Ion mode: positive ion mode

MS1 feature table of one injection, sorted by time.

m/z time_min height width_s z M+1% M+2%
217.962 1.29 6.1e0 6 - - -
322.579 1.29 5.1e0 2 - - -
116.036 1.29 4.1e0 4 - - -
356.159 1.30 2.1e1 3 - - -
101.021 1.30 1.4e1 3 - - -
130.092 1.30 1.3e1 5 - - -
115.045 1.32 1.2e1 4 - - -
229.155 1.33 1.2e1 4 - - -
163.058 1.35 3.0e0 4 - - -
365.104 1.37 2.2e1 4 - - -
263.025 1.37 2.0e1 5 - - -
495.011 1.37 6.2e0 3 - - -
129.018 1.39 7.1e0 4 - - -
231.023 1.40 8.1e0 6 - - -
203.061 1.40 4.1e0 4 - - -
185.960 1.40 4.1e0 3 - - -
189.041 1.40 1.6e1 13 - - -
128.950 1.41 2.0e1 4 - - -
114.968 1.41 7.1e0 7 - - -
173.021 1.41 4.1e0 5 - - -
101.042 1.41 3.0e0 3 - - -
265.042 1.41 2.0e0 4 - - -
123.054 1.43 8.2e0 4 - - -
407.995 1.43 4.1e0 5 - - -
229.963 1.45 6.1e0 4 - - -
494.996 1.45 5.1e0 5 - - -
106.050 1.45 3.0e0 5 - - -
158.963 1.45 2.6e1 5 - - -
277.040 1.45 1.6e1 3 - - -
118.085 1.45 6.2e0 4 - - -
450.981 1.48 2.9e1 5 - - -
102.059 1.48 5.1e0 5 - - -
244.983 1.49 1.2e1 5 - - -
443.973 1.49 1.1e1 4 - - -
229.047 1.49 5.0e0 4 - - -
222.069 1.50 3.3e1 4 - - -
187.024 1.50 1.9e1 5 - - -
104.108 1.50 1.5e1 4 - - -
427.017 1.50 7.7e0 3 - - -
147.030 1.51 2.1e1 4 - - -
127.038 1.51 1.6e1 5 - - -
115.041 1.51 6.6e0 4 - - -
333.165 1.51 5.8e0 4 - - -
112.010 1.51 3.0e0 5 - - -
230.991 1.51 3.0e1 3 - - -
201.958 1.51 2.2e1 6 - - -
344.939 1.51 7.1e0 8 - - -
157.014 1.52 3.7e1 5 - - -
391.982 1.52 1.8e1 2 - - -
161.054 1.52 5.1e0 5 - - -
335.943 1.53 1.8e1 4 - - -
229.156 1.55 3.3e1 4 - - -
568.144 1.55 8.1e0 5 - - -
185.010 1.57 7.1e0 5 - - -
118.947 1.57 4.7e0 5 - - -
158.967 1.59 3.4e1 8 - - -
130.967 1.59 2.5e1 3 - - -
153.045 1.59 8.1e0 5 - - -
104.106 1.60 9.7e0 4 - - -
112.961 1.60 8.7e0 4 - - -
322.590 1.60 4.1e0 4 - - -
127.036 1.61 7.1e0 5 - - -
102.092 1.62 7.1e0 3 - - -
113.966 1.62 2.5e1 6 - - -
139.991 1.62 5.1e0 3 - - -
417.912 1.62 4.1e0 4 - - -
114.979 1.64 8.6e0 5 - - -
228.972 1.65 3.2e1 3 - - -
643.167 1.66 5.1e0 4 - - -
128.034 1.67 7.1e0 8 - - -
397.031 1.67 4.1e0 5 - - -
170.089 1.68 1.4e1 6 - - -
117.936 1.68 1.1e1 6 - - -
261.044 1.68 6.1e0 5 - - -
110.006 1.68 2.0e0 6 - - -
130.969 1.69 2.7e1 13 - - -
161.042 1.69 4.1e0 2 - - -
139.966 1.70 9.1e0 4 - - -
130.006 1.70 3.0e0 3 - - -
127.044 1.71 9.1e0 7 - - -
104.112 1.71 7.5e0 10 - - -
143.956 1.72 1.4e1 5 - - -
195.919 1.72 4.1e0 3 - - -
145.932 1.73 1.8e1 5 - - -
158.006 1.73 7.1e0 5 - - -
276.004 1.76 1.0e1 4 - - -
484.113 1.76 5.1e0 4 - - -
238.922 1.76 3.0e0 5 - - -
121.066 1.77 2.1e1 4 - - -
166.059 1.78 3.1e1 4 - - -
172.059 1.78 6.1e0 6 - - -
186.957 1.79 1.3e1 5 - - -
140.999 1.80 9.1e0 5 - - -
349.079 1.80 4.1e0 5 - - -
348.548 1.81 8.9e0 3 - - -
257.571 1.81 7.1e0 3 - - -
131.969 1.81 5.1e0 4 - - -
140.995 1.81 4.1e0 9 - - -
157.008 1.81 4.1e0 2 - - -
538.134 1.82 2.2e1 4 - - -
614.159 1.82 1.0e1 3 - - -
330.064 1.83 3.9e1 5 - - -
197.909 1.83 4.1e0 4 - - -
158.000 1.84 9.6e0 6 - - -
276.087 1.84 4.1e0 6 - - -
156.974 1.86 4.9e0 6 - - -
184.992 1.87 1.4e1 3 - - -
711.111 1.87 3.0e0 4 - - -
361.016 1.88 2.1e1 3 - - -
308.578 1.88 1.8e1 5 - - -
486.126 1.88 1.6e1 4 - - -
381.094 1.88 1.3e1 3 - - -
111.027 1.88 8.1e0 4 - - -
148.057 1.88 6.0e0 4 - - -
115.967 1.89 5.1e0 7 - - -
221.098 1.89 1.6e1 3 - - -
275.018 1.89 1.4e1 4 - - -
290.138 1.89 1.3e1 5 - - -
276.006 1.89 7.1e0 3 - - -
242.154 1.89 6.1e0 4 - - -
171.992 1.90 4.1e0 5 - - -
130.973 1.93 2.6e1 5 - - -
142.051 1.93 2.3e1 5 - - -
362.074 1.93 3.0e0 4 - - -
159.033 1.94 1.5e1 5 - - -
131.036 1.94 4.1e0 4 - - -
286.968 1.95 4.1e0 4 - - -
203.051 1.95 3.0e0 7 - - -
121.067 1.98 2.1e1 3 - - -
247.134 1.99 1.5e1 4 - - -
130.009 2.01 4.1e0 8 - - -
203.051 2.01 3.0e0 7 - - -
128.955 2.02 3.4e1 29 - - -
100.510 2.02 5.1e0 8 - - -
308.091 2.03 1.1e1 5 - - -
613.170 2.03 4.1e0 5 - - -
127.042 2.04 7.1e0 3 - - -
142.969 2.04 6.1e0 3 - - -
166.085 2.04 4.1e0 6 - - -
116.071 2.05 2.0e1 3 - - -
288.207 2.05 8.6e0 5 - - -
135.939 2.05 4.1e0 5 - - -
102.094 2.06 9.1e0 9 - - -
186.961 2.08 1.9e1 6 - - -
145.933 2.08 1.0e1 6 - - -
156.979 2.08 5.9e0 5 - - -
275.891 2.08 5.1e0 3 - - -
185.993 2.09 3.0e0 5 - - -
102.017 2.10 5.1e0 8 - - -
111.025 2.11 1.5e1 4 - - -
261.150 2.11 1.1e1 3 - - -
151.958 2.11 2.0e0 3 - - -
184.061 2.12 1.7e1 3 - - -
102.091 2.13 6.1e0 8 - - -
111.021 2.15 1.3e1 3 - - -
158.007 2.16 1.3e1 5 - - -
478.110 2.17 2.1e1 3 - - -
145.048 2.17 5.1e0 6 - - -
153.127 2.17 3.0e0 4 - - -
143.957 2.21 9.1e0 4 - - -
147.067 2.22 3.0e0 4 - - -
102.013 2.24 4.1e0 7 - - -
126.959 2.25 7.1e0 4 - - -
112.962 2.26 1.0e1 5 - - -
156.970 2.26 7.1e0 4 - - -
137.060 2.26 4.1e0 5 - - -
236.938 2.27 4.1e0 3 - - -
166.094 2.29 5.1e0 4 - - -
100.510 2.30 5.1e0 8 - - -
102.034 2.30 2.0e0 5 - - -
131.968 2.31 3.0e0 4 - - -
115.970 2.33 7.1e0 9 - - -
128.955 2.35 3.7e1 19 - - -
186.961 2.35 2.3e1 7 - - -
185.009 2.35 6.1e0 5 - - -
102.092 2.35 5.9e0 4 - - -
112.959 2.37 8.1e0 9 - - -
303.908 2.38 4.1e0 6 - - -
217.160 2.39 2.6e1 3 - - -
145.928 2.41 7.1e0 4 - - -
300.172 2.42 1.1e1 2 - - -
202.957 2.43 7.1e0 7 - - -
376.190 2.44 6.1e0 3 - - -
111.022 2.44 1.6e1 10 - - -
149.021 2.45 4.1e0 3 - - -
137.066 2.45 3.0e0 6 - - -
115.962 2.46 1.1e1 5 - - -
179.063 2.46 6.1e0 5 - - -
127.040 2.48 3.0e0 4 - - -
114.973 2.49 1.6e1 6 - - -
434.159 2.49 1.2e1 4 - - -
100.509 2.49 7.1e0 6 - - -
116.072 2.50 1.4e1 3 - - -
307.077 2.50 5.1e0 6 - - -
130.014 2.52 7.1e0 3 - - -
110.021 2.53 5.1e0 5 - - -
107.048 2.54 5.1e0 4 - - -
137.988 2.54 4.1e0 3 - - -
149.065 2.55 2.0e1 5 - - -
111.026 2.55 1.1e1 6 - - -
111.974 2.55 5.1e0 5 - - -
128.951 2.55 2.7e1 4 - - -
186.957 2.55 2.1e1 11 - - -
173.132 2.55 3.0e0 5 - - -
258.884 2.55 3.0e0 3 - - -
103.057 2.56 1.3e1 3 - - -
147.972 2.57 3.0e0 4 - - -
102.095 2.58 5.1e0 7 - - -
139.031 2.60 4.1e0 5 - - -
158.006 2.60 1.5e1 12 - - -
115.969 2.60 8.1e0 7 - - -
156.967 2.60 7.1e0 4 - - -
396.146 2.60 3.0e0 3 - - -
434.163 2.61 2.4e1 4 - - -
100.507 2.62 6.0e0 6 - - -
100.513 2.63 6.1e0 8 - - -
169.980 2.63 6.1e0 3 - - -
125.060 2.64 3.0e0 2 - - -
186.960 2.65 2.7e1 8 - - -
114.971 2.65 1.5e1 9 - - -
139.031 2.65 4.1e0 5 - - -
156.972 2.66 8.1e0 2 - - -
194.117 2.66 3.0e0 4 - - -
261.043 2.67 1.8e1 3 - - -
195.123 2.67 1.1e1 2 - - -
186.956 2.68 2.3e1 8 - - -
128.955 2.70 3.5e1 7 - - -
185.000 2.70 5.0e0 4 - - -
102.017 2.71 7.1e0 8 - - -
308.095 2.71 3.9e1 4 - - -
422.169 2.71 1.5e1 8 - - -
112.958 2.71 1.0e1 8 - - -
112.014 2.73 7.1e0 4 - - -
171.155 2.73 4.1e0 3 - - -
155.008 2.74 7.1e0 8 - - -
102.089 2.75 1.0e1 4 - - -
405.172 2.77 1.0e1 3 - - -
159.965 2.77 9.1e0 4 - - -
177.057 2.77 7.1e0 3 - - -
142.969 2.77 4.1e0 5 - - -
331.002 2.78 2.1e1 3 - - -
159.028 2.78 1.8e1 3 - - -
100.510 2.79 7.1e0 6 - - -
112.018 2.79 7.1e0 3 - - -
101.962 2.79 4.1e0 3 - - -
128.027 2.79 3.0e0 4 - - -
166.089 2.79 3.0e0 3 - - -
110.015 2.80 9.1e0 4 - - -
171.998 2.80 5.1e0 6 - - -
117.935 2.81 5.1e0 3 - - -
182.984 2.82 9.1e0 5 - - -
128.953 2.84 3.8e1 3 - - -
114.975 2.84 1.5e1 4 - - -
102.086 2.84 4.1e0 5 - - -
254.088 2.85 2.5e1 2 - - -
115.973 2.85 9.1e0 5 - - -
116.075 2.85 3.0e0 3 - - -
160.035 2.85 2.0e0 3 - - -
132.107 2.86 1.3e1 3 - - -
155.076 2.87 2.0e0 6 - - -
126.957 2.88 3.3e0 5 - - -
117.942 2.90 5.8e0 4 - - -
112.972 2.91 9.5e0 4 - - -
117.937 2.91 7.1e0 5 - - -
229.160 2.93 1.1e1 4 - - -
116.068 2.93 5.0e0 3 - - -
143.046 2.93 4.1e0 3 - - -
107.064 2.93 2.0e0 4 - - -
186.957 2.93 2.7e1 13 - - -
135.103 2.93 2.4e1 4 - - -
171.994 2.93 5.1e0 4 - - -
102.098 2.93 4.1e0 5 - - -
520.272 2.93 2.0e0 6 - - -
470.137 2.95 3.0e0 4 - - -
139.983 2.97 8.8e0 6 - - -
144.990 2.97 4.1e0 7 - - -
157.082 2.99 3.0e0 3 - - -
109.968 2.99 2.0e0 4 - - -
111.984 3.01 1.7e1 9 - - -
158.007 3.02 1.6e1 2 - - -
102.090 3.03 1.0e1 3 - - -
117.964 3.03 5.1e0 5 - - -
169.978 3.04 8.1e0 5 - - -
102.128 3.04 4.1e0 4 - - -
143.961 3.06 6.1e0 7 - - -
114.973 3.07 1.3e1 3 - - -
169.986 3.08 1.1e1 3 - - -
185.992 3.08 3.0e0 2 - - -
142.982 3.09 4.1e0 4 - - -
116.070 3.10 8.1e0 5 - - -
111.972 3.10 4.8e0 4 - - -
111.524 3.10 4.1e0 4 - - -
145.932 3.13 1.3e1 4 - - -
131.975 3.14 3.0e0 7 - - -
115.966 3.15 1.0e1 5 - - -
179.068 3.16 7.1e0 5 - - -
111.987 3.18 1.2e1 4 - - -
102.029 3.18 9.1e0 4 - - -
130.070 3.19 1.1e1 3 - - -
100.508 3.20 8.1e0 5 - - -
303.890 3.20 4.1e0 4 - - -
116.069 3.20 3.0e0 3 - - -
145.935 3.20 1.0e1 5 - - -
159.967 3.20 8.1e0 5 - - -
143.973 3.20 7.1e0 5 - - -
148.073 3.21 2.0e0 5 - - -
114.976 3.22 8.7e0 6 - - -
139.030 3.22 6.6e0 3 - - -
267.139 3.23 1.9e1 3 - - -
140.047 3.23 1.3e1 3 - - -
113.060 3.23 8.1e0 3 - - -
112.954 3.23 6.1e0 4 - - -
115.977 3.24 6.1e0 5 - - -
788.204 3.24 4.1e0 3 - - -
102.093 3.25 1.0e1 4 - - -
100.512 3.25 7.1e0 3 - - -
130.010 3.25 5.1e0 4 - - -
166.088 3.25 4.1e0 4 - - -
117.934 3.26 6.1e0 4 - - -
743.208 3.26 5.1e0 5 - - -
184.961 3.26 4.1e0 3 - - -
112.022 3.27 7.1e0 4 - - -
145.050 3.27 3.0e0 5 - - -
424.137 3.27 3.0e0 5 - - -
115.968 3.28 9.1e0 7 - - -
338.099 3.30 2.5e1 3 - - -
295.118 3.31 8.3e0 4 - - -
112.016 3.31 8.1e0 3 - - -
126.959 3.31 4.1e0 4 - - -
186.960 3.33 2.4e1 3 - - -
759.230 3.34 6.1e0 3 - - -
179.065 3.35 3.0e0 3 - - -
154.998 3.36 1.3e1 7 - - -
130.012 3.37 3.0e0 4 - - -
102.097 3.38 6.1e0 7 - - -
149.025 3.38 4.5e0 3 - - -
128.029 3.38 4.1e0 4 - - -
127.045 3.40 4.1e0 5 - - -
128.956 3.41 3.9e1 5 - - -
341.147 3.41 1.1e1 4 - - -
186.957 3.42 2.6e1 8 - - -
114.974 3.44 8.1e0 3 - - -
117.961 3.44 6.4e0 4 - - -
100.513 3.45 9.8e0 7 - - -
117.935 3.45 7.5e0 8 - - -
460.242 3.45 2.0e0 6 - - -
112.017 3.46 1.3e1 4 - - -
143.960 3.46 1.1e1 5 - - -
131.969 3.46 3.0e0 6 - - -
199.177 3.46 3.0e0 4 - - -
100.011 3.46 3.0e0 4 - - -
169.982 3.48 1.1e1 11 - - -
102.093 3.48 1.0e1 4 - - -
141.964 3.49 3.6e1 9 - - -
143.042 3.49 3.0e0 4 - - -
111.983 3.50 1.1e1 3 - - -
156.971 3.51 1.1e1 3 - - -
110.021 3.51 1.0e1 4 - - -
112.961 3.52 1.3e1 5 - - -
102.039 3.53 5.1e0 4 - - -
743.208 3.54 1.6e1 3 - - -
117.098 3.55 1.4e1 3 - - -
457.126 3.55 7.1e0 5 - - -
468.065 3.55 5.1e0 3 - - -
295.131 3.58 1.6e1 3 - - -
293.130 3.59 3.0e0 5 - - -
608.625 3.59 2.3e1 3 - - -
113.017 3.59 3.0e0 6 - - -
338.552 3.60 1.2e1 2 - - -
130.008 3.60 8.1e0 9 - - -
696.124 3.60 2.0e0 4 - - -
112.016 3.61 1.1e1 5 - - -
584.997 3.61 1.0e1 3 - - -
598.181 3.61 3.1e0 3 - - -
438.185 3.62 2.9e1 3 - - -
102.014 3.62 6.1e0 7 - - -
171.992 3.63 7.1e0 4 - - -
130.160 3.64 1.3e1 3 - - -
369.117 3.64 1.4e1 5 - - -
159.963 3.64 1.2e1 5 - - -
143.046 3.64 3.0e0 4 - - -
111.988 3.65 1.6e1 4 - - -
449.116 3.66 3.0e1 3 - - -
467.121 3.66 2.0e1 4 - - -
727.215 3.66 1.3e1 2 - - -
450.111 3.66 8.1e0 3 - - -
141.960 3.67 3.3e1 5 - - -
565.167 3.67 5.1e0 4 - - -
391.279 3.67 3.0e0 5 - - -
147.044 3.69 2.4e1 3 - - -
114.977 3.69 1.2e1 5 - - -
171.993 3.70 8.1e0 4 - - -
182.987 3.70 7.5e0 8 - - -
112.955 3.71 8.1e0 5 - - -
744.215 3.71 8.1e0 4 - - -
141.965 3.72 3.4e1 7 - - -
100.510 3.72 8.0e0 6 - - -
186.958 3.75 2.8e1 5 - - -
158.006 3.75 1.9e1 10 - - -
102.094 3.75 8.1e0 6 - - -
